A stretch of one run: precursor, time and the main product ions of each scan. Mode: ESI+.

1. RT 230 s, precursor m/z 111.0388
99.0143 / 999, 88.0232 / 627, 97.0292 / 611, 87.0011 / 520

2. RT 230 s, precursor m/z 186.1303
163.1132 / 999, 167.1047 / 639, 90.0443 / 518, 139.0542 / 510, 164.1165 / 467, 127.0877 / 439, 93.0324 / 402, 97.9903 / 381, 145.9479 / 381, 158.1410 / 359, 145.1109 / 338, 181.1313 / 331, 179.9772 / 323, 146.1016 / 309, 163.0105 / 309, 165.1088 / 266, 123.0443 / 259, 109.0985 / 244, 181.1580 / 115

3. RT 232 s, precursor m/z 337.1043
157.0866 / 999, 337.1063 / 827, 207.1319 / 594, 205.1368 / 551, 158.0859 / 474, 240.9781 / 431, 262.9458 / 422, 295.1626 / 362, 291.0341 / 353, 203.0210 / 301, 171.0831 / 258, 201.0683 / 155, 268.7120 / 138, 299.9774 / 121

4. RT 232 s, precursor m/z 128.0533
105.0369 / 999, 117.0524 / 558, 107.0174 / 529, 114.0430 / 500, 106.0366 / 404, 99.0460 / 264, 105.0848 / 110

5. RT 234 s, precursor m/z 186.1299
163.1152 / 999, 127.0925 / 682, 150.8395 / 448, 145.1065 / 413, 186.1310 / 400, 135.0603 / 393, 173.0624 / 358, 111.0821 / 338, 144.0040 / 303, 127.1083 / 289, 99.0617 / 262

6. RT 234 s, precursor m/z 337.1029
337.1023 / 999, 154.0723 / 379, 251.0996 / 336, 321.3024 / 297, 309.1363 / 254, 318.3053 / 224, 157.0752 / 215, 320.3054 / 207, 205.1282 / 198, 319.2885 / 194, 309.2272 / 168, 317.2138 / 164, 335.0519 / 159, 284.2301 / 138, 248.2881 / 121, 191.0177 / 116

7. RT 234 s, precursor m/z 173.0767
154.0733 / 999, 173.0802 / 669, 154.1093 / 293, 134.0571 / 280, 166.1012 / 234, 119.0850 / 205, 165.1035 / 184, 119.9849 / 84

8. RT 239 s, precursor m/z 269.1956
135.0982 / 999, 137.1223 / 227, 189.1131 / 227, 241.0957 / 214, 117.0906 / 208, 212.1232 / 208, 251.2387 / 199, 154.0726 / 189, 135.1322 / 183, 140.1630 / 176, 173.0522 / 176, 227.2370 / 167, 157.0779 / 151, 165.0910 / 145, 133.0992 / 126, 205.0773 / 98, 213.0218 / 91, 228.2301 / 50, 136.1022 / 44

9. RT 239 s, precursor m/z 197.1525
157.0848 / 999, 197.1509 / 594, 179.0690 / 494, 83.0835 / 458, 145.0607 / 405, 139.1505 / 394, 139.0403 / 388, 123.0759 / 317, 97.9884 / 306, 180.1268 / 270, 154.0751 / 259, 137.0990 / 253, 133.0625 / 223, 135.0767 / 129

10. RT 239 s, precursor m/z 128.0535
105.0392 / 999, 114.0415 / 688, 93.0133 / 607

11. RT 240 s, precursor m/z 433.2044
299.1074 / 999, 228.0499 / 628, 335.0926 / 591, 224.9992 / 584, 127.1131 / 446, 320.1743 / 440, 165.9274 / 390, 136.0095 / 377, 157.0829 / 346, 330.1471 / 346, 251.0339 / 333, 298.1625 / 327, 301.1738 / 327, 102.0683 / 314, 431.2524 / 314, 182.0905 / 308, 197.1078 / 308, 373.1213 / 308, 297.1678 / 302, 179.0744 / 295, 226.9913 / 295, 283.0496 / 289, 302.1095 / 289, 219.0292 / 283, 316.2061 / 283, 300.1118 / 276, 189.0229 / 270, 168.0442 / 264

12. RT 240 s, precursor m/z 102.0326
88.0220 / 999, 97.0274 / 373, 97.0422 / 238, 91.0261 / 108

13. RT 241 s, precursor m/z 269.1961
135.1007 / 999, 117.0911 / 394, 135.0397 / 221, 157.0804 / 211, 145.9671 / 204, 200.0578 / 197, 228.0532 / 197, 95.0839 / 194, 123.0399 / 194, 136.0465 / 184, 163.1071 / 184, 155.0711 / 180, 118.0938 / 173, 177.1454 / 170, 124.0896 / 163, 182.0583 / 163, 236.1697 / 163, 191.0564 / 160, 217.0154 / 150, 123.0553 / 139, 99.0282 / 136, 253.0443 / 126, 131.0817 / 119, 136.0999 / 95, 207.0291 / 78, 135.1275 / 65

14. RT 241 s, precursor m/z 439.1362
231.0618 / 999, 381.1195 / 654, 399.1301 / 536, 230.9742 / 214, 190.1753 / 210, 325.1486 / 210, 352.1761 / 207, 235.0345 / 204, 303.1316 / 197, 146.9753 / 191, 232.0680 / 191, 164.9964 / 184, 383.1218 / 177, 313.0182 / 174, 157.0820 / 168, 233.0723 / 168, 191.0564 / 161, 281.0953 / 161, 306.1067 / 158, 174.0500 / 151, 381.2291 / 151, 133.0121 / 148, 203.1373 / 148, 380.9419 / 148, 232.9969 / 145, 403.1064 / 141, 304.0683 / 138, 251.1000 / 135

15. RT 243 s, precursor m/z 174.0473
154.0732 / 999, 87.0271 / 514, 155.0927 / 308, 114.0435 / 278, 125.1571 / 274, 105.0372 / 266, 125.0614 / 261, 134.0546 / 261, 126.0527 / 223, 131.9274 / 181, 154.8013 / 173, 174.0500 / 160, 154.8285 / 84, 156.1796 / 76

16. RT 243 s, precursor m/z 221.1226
154.0748 / 999, 177.0523 / 544, 149.0224 / 468, 107.0854 / 347, 119.0873 / 239, 135.0466 / 239, 221.1201 / 236, 180.0893 / 229, 175.0744 / 220, 155.0710 / 200, 165.0934 / 193, 175.1112 / 193, 158.0461 / 187, 81.0663 / 177, 147.0258 / 174, 175.1480 / 170, 144.8117 / 164, 134.0573 / 157, 178.1205 / 157, 218.1385 / 154, 75.0480 / 138, 185.1561 / 79, 156.0554 / 69, 105.0421 / 52, 115.0628 / 52, 154.1342 / 46, 156.1051 / 36

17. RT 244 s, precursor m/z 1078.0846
157.0842 / 999, 917.0793 / 188, 968.3110 / 165, 1026.5262 / 159, 860.0947 / 141, 156.8985 / 133, 684.7014 / 133, 453.1354 / 127, 691.8519 / 124, 695.1764 / 124, 615.2484 / 118, 886.7387 / 118, 465.1308 / 115, 881.9146 / 115, 663.2830 / 113, 926.9067 / 113, 812.8196 / 110, 784.0035 / 107, 1011.1381 / 101, 657.9740 / 98, 840.4433 / 98, 666.3124 / 95, 158.0861 / 92, 346.0212 / 92, 613.9916 / 92, 351.1024 / 90, 720.1266 / 87, 631.1642 / 78

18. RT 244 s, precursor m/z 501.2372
367.1418 / 999, 368.1449 / 254, 173.0500 / 118, 233.0457 / 107, 191.0580 / 91, 209.0686 / 89, 251.0610 / 86, 252.0585 / 73, 365.1306 / 68, 388.1500 / 66, 451.9555 / 66, 368.0693 / 65, 385.1573 / 64, 252.1122 / 63, 369.0578 / 63, 304.0821 / 54, 366.1495 / 53, 367.2711 / 53, 117.0868 / 52, 269.0668 / 52, 386.1551 / 52, 464.2652 / 52, 235.0253 / 51, 270.0925 / 51, 228.0287 / 50, 359.9713 / 50, 365.9459 / 50, 385.0581 / 50

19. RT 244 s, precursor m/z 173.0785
154.0750 / 999, 87.0260 / 579, 115.0436 / 518, 173.0780 / 481, 124.8659 / 443, 134.0596 / 443, 133.0120 / 398, 81.0681 / 390, 115.0073 / 376, 154.1046 / 368, 149.0286 / 346, 125.1682 / 240, 112.9929 / 225, 154.1441 / 180, 114.0414 / 128, 125.0415 / 98

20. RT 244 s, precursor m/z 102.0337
99.5325 / 999, 88.0224 / 884, 90.5245 / 458, 79.0164 / 439, 84.9605 / 413, 88.5227 / 369, 83.7390 / 273, 99.7596 / 165, 79.3074 / 159, 79.7986 / 140

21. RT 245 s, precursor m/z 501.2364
367.1423 / 999, 251.0605 / 205, 368.1447 / 194, 269.0674 / 179, 385.1574 / 115, 387.1714 / 89, 191.0549 / 89, 369.1572 / 89, 272.9785 / 76, 365.1295 / 62, 366.8383 / 59, 370.1623 / 58, 209.0866 / 57, 235.0405 / 56, 291.0715 / 55, 189.0374 / 52, 383.0087 / 52, 366.3511 / 49, 211.0618 / 48, 249.0815 / 48, 270.0720 / 48, 271.0594 / 47, 343.0138 / 43, 205.0145 / 40, 408.1613 / 40, 209.0700 / 37, 441.2966 / 37, 281.1952 / 36

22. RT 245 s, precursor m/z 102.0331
90.5260 / 999, 97.0266 / 402, 91.5427 / 364, 99.5292 / 281, 79.0173 / 276, 99.6385 / 165

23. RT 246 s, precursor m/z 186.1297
163.1154 / 999, 181.1278 / 795, 186.1321 / 683, 129.0275 / 526, 153.0623 / 493, 169.0841 / 473, 127.0985 / 467, 167.1432 / 414, 169.1255 / 401, 179.9878 / 368, 155.0734 / 355, 145.1045 / 335, 182.1225 / 335, 144.0017 / 322, 125.0658 / 289, 125.9857 / 256, 146.9968 / 204, 129.1494 / 151, 102.9679 / 145, 109.0922 / 99

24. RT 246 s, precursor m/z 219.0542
219.0526 / 999, 154.0736 / 565, 209.0718 / 378, 201.1156 / 353, 132.0392 / 327, 105.0297 / 298, 96.0302 / 280, 139.0190 / 276, 171.0307 / 276, 123.1192 / 247, 133.0188 / 247, 154.1069 / 238, 155.1130 / 238, 161.1340 / 234, 207.0538 / 225, 212.0737 / 221, 177.1320 / 217, 189.0418 / 208, 203.1740 / 208, 114.0413 / 204, 191.0727 / 200, 159.1149 / 196, 192.0605 / 162, 87.0252 / 72, 154.1513 / 72, 170.1042 / 60

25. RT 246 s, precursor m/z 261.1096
189.0535 / 999, 219.0512 / 889, 175.1505 / 606, 154.0724 / 535, 243.0967 / 519, 124.1160 / 511, 194.1130 / 496, 219.1348 / 488, 147.0402 / 472, 228.0736 / 448, 237.0593 / 440, 189.1621 / 370, 210.0693 / 370, 221.1850 / 370, 261.1113 / 370, 221.1495 / 346, 159.0447 / 299, 245.1872 / 299, 196.1486 / 291, 244.0989 / 291, 175.0400 / 260, 201.0542 / 212, 224.9827 / 205, 225.1408 / 165

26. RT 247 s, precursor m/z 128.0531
105.0364 / 999, 114.0284 / 567, 128.0515 / 559, 114.0369 / 508, 96.9950 / 432, 123.0287 / 432

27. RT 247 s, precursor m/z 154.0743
154.0735 / 999, 134.0557 / 168, 105.0398 / 144, 114.0427 / 83, 99.0776 / 78, 81.0741 / 76, 133.8525 / 73, 115.0062 / 71, 87.0308 / 70, 136.1021 / 67, 125.0525 / 64, 128.1101 / 63, 96.0294 / 54, 135.1228 / 53, 130.9996 / 52, 138.1064 / 52, 109.1006 / 45, 119.0938 / 38, 121.0238 / 15

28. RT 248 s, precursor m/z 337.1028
337.1023 / 999, 291.1326 / 510, 157.0925 / 426, 158.0460 / 426, 219.0614 / 405, 97.0969 / 363, 205.1397 / 328, 203.0664 / 293, 190.0601 / 272, 319.2782 / 265, 332.1510 / 245

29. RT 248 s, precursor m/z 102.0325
99.5293 / 999, 88.0222 / 478, 90.5241 / 297, 93.1359 / 94

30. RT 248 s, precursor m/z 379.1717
157.0821 / 999, 377.2026 / 565, 219.0536 / 460, 245.0753 / 368, 119.0916 / 348, 227.1978 / 322, 314.1305 / 322, 282.0693 / 315, 250.0896 / 309, 333.1844 / 309, 361.3303 / 309, 246.0847 / 302, 295.0704 / 296, 289.0840 / 289, 207.0319 / 283, 379.1666 / 283, 290.0887 / 230, 262.0408 / 223, 95.9640 / 210, 251.0904 / 177, 284.9279 / 171, 250.8258 / 138, 312.1710 / 138

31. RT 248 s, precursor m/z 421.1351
157.0790 / 999, 305.0588 / 758, 151.0228 / 558, 211.0693 / 549, 193.0536 / 508, 279.0822 / 500, 171.1430 / 483, 285.1393 / 483, 259.0500 / 475, 259.0884 / 466, 335.1432 / 450, 306.0612 / 441, 260.0493 / 433, 400.2594 / 425, 421.1345 / 425, 287.0392 / 408, 221.0550 / 400, 305.1264 / 400, 173.0521 / 383, 241.0708 / 383, 191.0535 / 375, 229.0415 / 375, 285.1158 / 366, 267.9989 / 358, 219.0526 / 350, 241.0402 / 341, 287.1706 / 341, 223.0903 / 333

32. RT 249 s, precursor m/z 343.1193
307.1457 / 999, 191.0561 / 841, 227.0341 / 642, 245.0493 / 344, 209.0732 / 340, 343.1232 / 336, 308.1467 / 303, 209.0315 / 299, 133.0171 / 253, 219.0497 / 253, 239.1087 / 232, 301.0115 / 232, 193.1533 / 228, 210.0234 / 228, 249.1004 / 228, 169.0766 / 224, 116.0073 / 216, 195.1727 / 216, 192.0640 / 211, 341.2562 / 207, 157.0854 / 203, 163.0893 / 199, 243.1032 / 199, 164.0809 / 195, 211.0197 / 187, 228.0466 / 187, 163.0715 / 182, 173.0517 / 182

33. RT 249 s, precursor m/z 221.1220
154.0750 / 999, 177.0581 / 752, 149.0222 / 544, 149.0480 / 233, 114.0457 / 211, 105.0400 / 203, 100.9625 / 169, 135.0189 / 161, 87.0271 / 155, 149.0893 / 155, 176.9312 / 155, 121.1288 / 153, 175.1428 / 150, 84.9605 / 144, 149.1306 / 139, 183.0844 / 128, 150.0959 / 105, 125.1215 / 92, 209.0622 / 89, 155.0340 / 42, 203.1062 / 42

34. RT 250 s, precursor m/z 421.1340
305.0541 / 999, 421.1339 / 740, 157.0841 / 715, 193.0508 / 613, 135.0985 / 424, 173.0487 / 405, 306.0533 / 405, 322.1229 / 405, 175.0192 / 373, 375.1361 / 373, 325.0984 / 341, 252.0933 / 335, 287.0347 / 329, 289.0469 / 322, 261.1567 / 316, 239.1456 / 310, 158.0886 / 303, 288.9692 / 303, 209.0651 / 297, 211.0668 / 297, 212.0739 / 297, 289.0943 / 297, 399.0872 / 297, 302.2683 / 285, 381.0233 / 285, 144.9888 / 259, 173.0836 / 259, 373.2377 / 253

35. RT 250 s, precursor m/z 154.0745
154.0748 / 999, 114.0414 / 252, 105.0398 / 181, 138.1181 / 134, 107.0895 / 120, 134.0563 / 108, 95.0819 / 107, 136.0512 / 98, 125.0515 / 93, 116.0009 / 91, 136.1036 / 90, 119.0917 / 85, 113.9566 / 80, 99.0777 / 78, 133.0166 / 66, 135.9677 / 44, 117.0869 / 42

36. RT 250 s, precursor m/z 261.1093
261.1088 / 999, 243.1621 / 137, 221.0847 / 132, 149.1354 / 130, 125.0571 / 126, 219.0571 / 126, 154.0750 / 123, 191.0600 / 119, 93.0689 / 106, 191.0415 / 105, 245.1159 / 103, 161.1327 / 101, 207.0406 / 101, 212.1377 / 88, 197.0910 / 85, 109.0965 / 79, 237.0677 / 76, 206.9977 / 74, 135.0490 / 72, 227.0302 / 65, 259.1142 / 38, 209.0622 / 32, 128.9825 / 31

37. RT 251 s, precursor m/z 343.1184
227.0352 / 999, 307.1444 / 711, 191.0583 / 654, 209.0708 / 587, 157.0816 / 559, 209.0252 / 478, 245.0475 / 327, 101.0665 / 302, 196.1238 / 278, 105.0319 / 267, 189.0447 / 250, 247.0339 / 225, 211.0215 / 211, 163.0771 / 208, 135.0559 / 200, 341.2746 / 200, 276.8551 / 186, 267.1049 / 183, 171.0287 / 172, 229.0266 / 172, 227.0781 / 165, 308.1466 / 165, 96.9912 / 162, 174.8010 / 162, 129.0254 / 155, 211.0446 / 155, 247.0807 / 155, 301.0702 / 155

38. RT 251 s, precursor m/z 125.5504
114.0415 / 999, 124.0320 / 583, 109.0280 / 495, 116.0287 / 469, 84.9623 / 300, 98.0691 / 292

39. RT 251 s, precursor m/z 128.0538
114.0419 / 999, 105.0343 / 354, 96.0313 / 335, 99.0005 / 236, 115.0031 / 93

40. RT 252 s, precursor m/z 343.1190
307.1421 / 999, 227.0375 / 767, 191.0583 / 408, 343.1187 / 393, 173.0477 / 388, 308.1414 / 345, 209.0700 / 317, 171.0304 / 246, 209.0292 / 241, 134.9289 / 204, 157.0830 / 184, 180.9254 / 181, 200.9925 / 181, 247.0507 / 178, 112.9888 / 164, 115.0053 / 161, 205.0146 / 159, 308.1693 / 159, 163.0715 / 156, 207.1379 / 153, 210.0295 / 147, 241.2902 / 147, 309.6823 / 144, 241.1420 / 127, 254.9835 / 127, 229.0288 / 125, 192.0564 / 122, 229.0778 / 116

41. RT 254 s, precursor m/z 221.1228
154.0759 / 999, 149.0224 / 545, 177.0525 / 475, 173.0574 / 214, 151.1158 / 188, 116.0458 / 168, 105.0360 / 163, 181.1193 / 163, 189.1131 / 155, 133.0464 / 150, 198.0075 / 147, 139.1082 / 145, 123.0796 / 139, 157.0803 / 139, 155.0760 / 137, 137.0920 / 134, 185.1143 / 134, 171.0937 / 121, 159.1176 / 119, 134.0574 / 116, 172.0389 / 103, 186.1204 / 103, 135.0397 / 101, 203.1458 / 101, 205.1484 / 98, 155.2023 / 75, 157.1202 / 65, 109.0674 / 46

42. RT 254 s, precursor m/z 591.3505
278.1898 / 999, 458.3174 / 581, 457.3246 / 504, 278.2428 / 312, 299.1175 / 307, 91.0526 / 283, 399.0752 / 269, 199.0748 / 255, 460.1749 / 250, 304.9599 / 235, 363.2187 / 235, 412.0949 / 235, 375.2632 / 226, 318.1284 / 221, 447.2848 / 221, 263.0750 / 216, 364.1058 / 216, 191.0824 / 211, 530.5405 / 207, 279.1953 / 197, 319.2144 / 197, 386.1004 / 197, 307.1545 / 192, 413.1812 / 192, 548.0885 / 192, 321.0142 / 187, 259.0854 / 183, 288.9692 / 178

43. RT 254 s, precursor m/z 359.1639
157.0841 / 999, 163.0741 / 167, 302.1474 / 146, 219.1439 / 139, 109.1069 / 137, 225.1469 / 120, 263.1137 / 117, 225.0426 / 115, 148.9849 / 111, 77.8834 / 104, 225.1111 / 98, 357.2194 / 96, 225.0001 / 95, 145.0439 / 93, 271.0442 / 93, 273.0674 / 91, 223.0429 / 85, 250.0803 / 80, 313.2011 / 80, 243.0040 / 74, 241.0555 / 70, 311.1253 / 67, 132.0142 / 65, 142.1826 / 65, 243.1124 / 63, 357.2833 / 61, 322.1515 / 52, 161.0469 / 48

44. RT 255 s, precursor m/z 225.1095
225.1093 / 999, 85.1016 / 163, 157.0828 / 163, 184.0729 / 163, 135.0789 / 150, 219.1497 / 145, 116.8697 / 131, 182.9768 / 129, 141.0470 / 120, 209.1225 / 118, 179.0636 / 116, 209.1570 / 116, 145.0678 / 113, 97.9647 / 111, 170.1225 / 111, 187.0029 / 109, 179.1434 / 102, 207.0382 / 102, 121.1048 / 100, 140.9950 / 93, 207.1464 / 91, 166.9532 / 88, 167.0636 / 84, 189.0201 / 82, 123.0046 / 52, 207.8795 / 45, 205.7867 / 34

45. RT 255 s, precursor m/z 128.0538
114.0478 / 999, 117.0503 / 746, 109.0632 / 696, 111.0404 / 696, 96.9931 / 632

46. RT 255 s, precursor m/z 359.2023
157.0836 / 999, 158.0862 / 264, 225.0001 / 153, 163.0740 / 140, 157.1127 / 119, 243.1682 / 111, 241.1110 / 85, 223.1587 / 84, 189.0201 / 81, 323.1263 / 81, 227.9897 / 76, 165.0986 / 75, 222.0730 / 75, 242.0596 / 72, 328.1703 / 72, 215.0256 / 70, 229.1168 / 69, 140.0712 / 67, 237.0595 / 64, 205.0013 / 63, 209.1484 / 63, 286.1576 / 63, 232.0692 / 61, 177.0740 / 59, 225.1171 / 56, 255.1548 / 46, 223.0043 / 44, 309.6962 / 43

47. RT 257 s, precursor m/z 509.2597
375.1643 / 999, 403.0247 / 612, 337.0423 / 534, 284.9986 / 525, 277.0801 / 500, 341.0103 / 491, 237.0505 / 482, 391.2369 / 482, 335.0889 / 439, 373.2183 / 439, 374.1780 / 422, 221.1823 / 413, 282.9818 / 405, 245.0630 / 379, 173.0522 / 370, 263.0750 / 370, 437.0931 / 362, 307.2138 / 353, 375.0938 / 336, 209.0651 / 327, 285.1732 / 310, 247.1308 / 284, 361.1455 / 267, 378.1688 / 258, 381.2951 / 250, 428.0875 / 233, 204.9121 / 190, 489.0731 / 190

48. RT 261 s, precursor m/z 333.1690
149.0560 / 999, 287.1150 / 626, 171.0365 / 619, 234.0967 / 529, 252.1280 / 529, 154.0799 / 500, 156.0728 / 477, 180.9922 / 462, 153.1226 / 440, 219.1350 / 432, 205.0031 / 418, 135.1136 / 395, 311.0937 / 395, 209.1081 / 380, 150.0618 / 373, 154.0967 / 365, 269.1850 / 358, 297.1451 / 350, 298.1623 / 350, 309.0982 / 343, 135.0443 / 328, 163.0334 / 320, 163.0740 / 313, 181.1232 / 298, 179.0450 / 283, 161.0569 / 246, 275.1606 / 239, 157.0803 / 224

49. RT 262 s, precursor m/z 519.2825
385.1884 / 999, 386.1941 / 275, 277.1042 / 200, 251.0923 / 141, 287.1155 / 126, 265.1386 / 114, 157.0839 / 88, 387.1910 / 79, 233.0617 / 77, 269.1076 / 70, 288.1237 / 61, 171.0329 / 55, 277.9411 / 52, 209.0899 / 51, 173.0417 / 50, 243.0752 / 49, 191.0591 / 46, 228.0498 / 45, 479.2047 / 44, 100.0378 / 43, 234.1302 / 43, 418.1910 / 43, 275.1244 / 42, 327.0477 / 42, 463.2420 / 42, 277.1425 / 40, 252.0964 / 39, 279.1139 / 39

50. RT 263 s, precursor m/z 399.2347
157.0836 / 999, 265.1406 / 252, 158.0867 / 128, 266.1415 / 91, 207.0327 / 60, 136.1253 / 41, 176.9866 / 36, 225.1438 / 36, 245.1624 / 34

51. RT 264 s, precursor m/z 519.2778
277.1027 / 999, 281.1346 / 598, 157.0816 / 426, 265.1400 / 371, 209.1157 / 369, 385.1926 / 361, 287.1164 / 202, 193.1200 / 178, 278.1099 / 174, 227.1268 / 159, 259.1519 / 155, 243.1607 / 145, 225.1453 / 139, 499.0149 / 129, 158.0846 / 121, 244.1642 / 117, 257.1050 / 117, 387.1908 / 108, 277.0269 / 107, 96.0945 / 102, 407.0694 / 102, 271.1618 / 98, 370.4453 / 97, 233.0878 / 95, 386.1948 / 94, 429.2684 / 89, 144.0089 / 85, 281.1718 / 85

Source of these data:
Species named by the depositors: Homo sapiens
MS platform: maXis
Preparation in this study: Products extracted in 50:50 ethanol/water, dried, resuspended with internal standards (fluconazole, amitriptyline); UPLC C18 column, maXis Q-TOF, positive ESI, data-dependent MS/MS, m/z 80-2000.
Material: personal beauty product
Method: UPLC-Q-TOF maXis positive mode
Study: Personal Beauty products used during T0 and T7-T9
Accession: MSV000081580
